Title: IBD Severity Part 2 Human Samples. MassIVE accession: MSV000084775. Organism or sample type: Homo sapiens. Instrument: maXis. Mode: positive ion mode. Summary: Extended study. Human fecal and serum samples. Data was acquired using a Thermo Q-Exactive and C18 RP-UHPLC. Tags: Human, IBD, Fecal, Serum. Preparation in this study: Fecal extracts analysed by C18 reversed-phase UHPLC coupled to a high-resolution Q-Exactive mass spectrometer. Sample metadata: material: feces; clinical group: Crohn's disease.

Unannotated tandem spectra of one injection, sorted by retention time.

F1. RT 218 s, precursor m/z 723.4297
87.043 156,
89.060 810,
90.062 59,
131.073 85,
133.085 999,
134.089 78,
175.100 89,
177.111 276,
219.118 36,
221.140 64,
467.512 27,
525.166 33,
529.326 31,
622.037 44,
652.677 27

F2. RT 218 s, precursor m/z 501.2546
89.059 35,
131.069 24,
133.086 62,
166.086 27,
287.151 19,
288.154 19,
323.164 19,
350.984 20,
410.182 19,
410.364 18,
437.237 20,
446.179 21,
476.232 22,
491.670 24,
498.254 140,
498.752 151,
499.252 56,
501.260 999

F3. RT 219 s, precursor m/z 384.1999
89.059 24,
129.050 5,
133.086 21,
144.078 6,
177.112 12,
181.048 7,
191.053 6,
260.129 6,
262.124 6,
284.128 6,
321.120 8,
337.665 11,
359.684 13,
381.195 18,
381.699 68,
382.202 15,
382.696 12,
384.204 999

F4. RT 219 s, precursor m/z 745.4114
745.419 999

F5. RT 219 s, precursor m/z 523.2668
87.044 13,
89.058 13,
95.047 9,
131.070 7,
133.084 34,
218.115 7,
239.143 7,
327.199 10,
437.229 7,
475.245 7,
500.421 8,
520.176 10,
520.264 175,
520.766 100,
521.208 11,
521.270 51,
521.757 14,
523.273 999

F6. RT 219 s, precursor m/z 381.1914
89.060 91,
133.084 42,
161.064 33,
218.097 33,
226.045 47,
240.107 55,
251.079 35,
271.126 24,
277.098 50,
293.145 30,
321.124 24,
331.174 36,
343.092 25,
359.181 167,
359.689 60,
365.146 46,
381.194 999

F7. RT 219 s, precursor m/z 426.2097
95.050 11,
124.075 8,
133.085 8,
220.932 11,
284.124 9,
313.207 8,
401.183 12,
423.207 39,
423.673 13,
423.708 20,
424.202 13,
426.215 999

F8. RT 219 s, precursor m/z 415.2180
73.026 63,
89.059 125,
133.086 94,
165.055 683,
207.064 312,
251.090 685,
252.095 104,
271.098 134,
357.133 999,
358.133 264,
359.144 77,
370.172 123,
384.207 118,
384.704 64,
391.192 74,
392.183 158,
392.697 60,
393.212 78

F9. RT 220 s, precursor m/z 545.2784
87.042 20,
242.111 20,
303.169 17,
350.898 17,
401.972 19,
416.177 17,
440.194 20,
449.166 19,
470.051 23,
485.175 19,
488.167 16,
542.277 193,
542.774 36,
543.276 40,
545.283 999

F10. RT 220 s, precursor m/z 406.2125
89.058 13,
133.084 10,
177.111 7,
240.107 6,
261.101 7,
381.203 6,
403.211 22,
403.709 56,
404.208 22,
406.217 999

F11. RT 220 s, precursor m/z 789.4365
789.445 999

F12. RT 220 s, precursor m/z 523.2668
86.096 63,
89.058 19,
133.085 32,
177.113 16,
180.106 12,
182.079 14,
199.183 59,
227.176 102,
295.165 96,
295.234 12,
340.262 23,
414.200 11,
520.265 151,
520.761 109,
521.185 17,
521.229 16,
521.267 57,
523.272 999

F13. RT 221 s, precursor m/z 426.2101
136.077 34,
144.100 31,
220.944 35,
248.121 29,
275.135 31,
286.117 46,
299.091 34,
302.159 41,
303.177 54,
366.151 29,
417.711 38,
423.202 102,
423.707 62,
424.215 40,
426.213 999

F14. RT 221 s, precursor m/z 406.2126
89.060 15,
133.085 7,
144.078 5,
261.101 7,
381.698 5,
403.207 26,
403.710 60,
404.211 16,
404.711 8,
406.217 999

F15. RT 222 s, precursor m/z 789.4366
789.446 999

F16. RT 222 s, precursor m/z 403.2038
89.059 53,
133.086 57,
144.077 20,
166.087 16,
174.076 16,
177.112 38,
218.099 43,
233.071 23,
240.112 18,
261.099 25,
262.124 52,
277.096 38,
279.131 18,
284.139 18,
306.153 24,
381.197 32,
381.698 21,
403.208 999

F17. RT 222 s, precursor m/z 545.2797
89.059 12,
133.085 13,
155.069 6,
177.116 6,
205.099 6,
349.183 5,
521.250 6,
542.275 124,
542.779 98,
543.280 36,
543.779 13,
545.286 999

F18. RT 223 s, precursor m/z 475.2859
70.065 380,
71.069 26,
72.080 73,
120.080 417,
121.084 42,
183.149 33,
219.149 169,
220.152 25,
229.154 999,
230.157 125,
247.143 23,
376.221 35

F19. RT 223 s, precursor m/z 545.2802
89.059 30,
133.085 33,
199.093 6,
243.123 8,
305.158 6,
437.225 7,
520.262 6,
542.276 121,
542.774 69,
543.274 47,
545.286 999

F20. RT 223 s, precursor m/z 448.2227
84.958 20,
124.077 24,
133.084 19,
173.125 31,
239.182 19,
245.185 17,
308.113 47,
326.145 17,
341.139 23,
343.153 22,
359.153 56,
369.137 20,
377.162 35,
405.160 21,
423.164 32,
441.181 17,
445.222 77,
448.228 999

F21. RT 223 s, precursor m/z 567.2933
87.043 8,
89.058 52,
121.085 9,
133.085 56,
134.089 8,
173.080 15,
177.115 14,
303.175 8,
305.155 13,
331.174 14,
371.226 11,
436.212 9,
546.271 10,
564.291 156,
564.793 113,
565.289 82,
565.344 16,
567.298 999

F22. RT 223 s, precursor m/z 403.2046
58.041 84,
58.076 52,
73.028 272,
80.053 224,
87.043 140,
89.059 999,
102.067 428,
124.079 472,
133.085 800,
177.110 180,
206.121 93,
221.141 68,
279.132 83,
313.143 51,
359.163 98,
377.129 65,
381.196 88,
403.209 567

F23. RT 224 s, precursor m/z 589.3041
89.059 22,
132.014 9,
133.088 13,
147.053 10,
177.112 10,
229.150 24,
239.119 11,
263.135 10,
285.197 10,
393.209 12,
465.130 10,
544.748 9,
559.307 11,
586.301 102,
586.806 98,
587.299 30,
589.312 999

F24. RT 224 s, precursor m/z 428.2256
89.059 11,
133.086 8,
144.077 8,
403.209 6,
425.221 55,
425.723 60,
426.225 21,
428.230 999

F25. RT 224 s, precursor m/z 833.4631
133.085 6,
833.473 999

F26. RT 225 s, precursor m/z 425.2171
89.059 46,
133.087 69,
144.077 39,
166.089 28,
177.110 34,
188.105 14,
196.086 13,
218.101 22,
221.137 13,
233.073 18,
240.111 25,
262.128 18,
284.136 19,
403.212 45,
403.711 26,
404.208 14,
409.175 13,
425.222 999

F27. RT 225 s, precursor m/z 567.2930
89.059 21,
111.044 9,
133.085 28,
137.059 6,
177.113 9,
217.102 5,
261.131 6,
305.160 6,
393.209 6,
564.291 155,
564.790 113,
565.294 34,
567.299 999

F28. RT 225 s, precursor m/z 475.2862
70.064 224,
72.080 94,
120.081 436,
121.080 40,
147.120 37,
156.079 33,
209.083 43,
217.136 51,
219.150 110,
229.154 999,
230.158 132,
231.154 33,
234.114 59,
247.143 37,
262.736 35,
284.871 37,
402.408 33

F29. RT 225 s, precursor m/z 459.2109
177.111 62,
189.043 89,
207.054 82,
233.068 168,
251.081 114,
277.097 160,
303.114 55,
370.173 83,
392.194 58,
414.200 326,
414.697 84,
425.224 111,
428.230 999,
428.732 353,
429.233 106,
436.213 907,
436.713 416,
437.217 95

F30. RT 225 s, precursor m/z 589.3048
89.058 36,
133.084 75,
175.095 14,
177.113 33,
229.154 17,
239.149 15,
244.123 13,
283.176 39,
327.197 13,
419.225 22,
564.312 13,
586.179 13,
586.303 143,
586.809 101,
587.228 15,
587.310 65,
587.800 19,
589.311 999
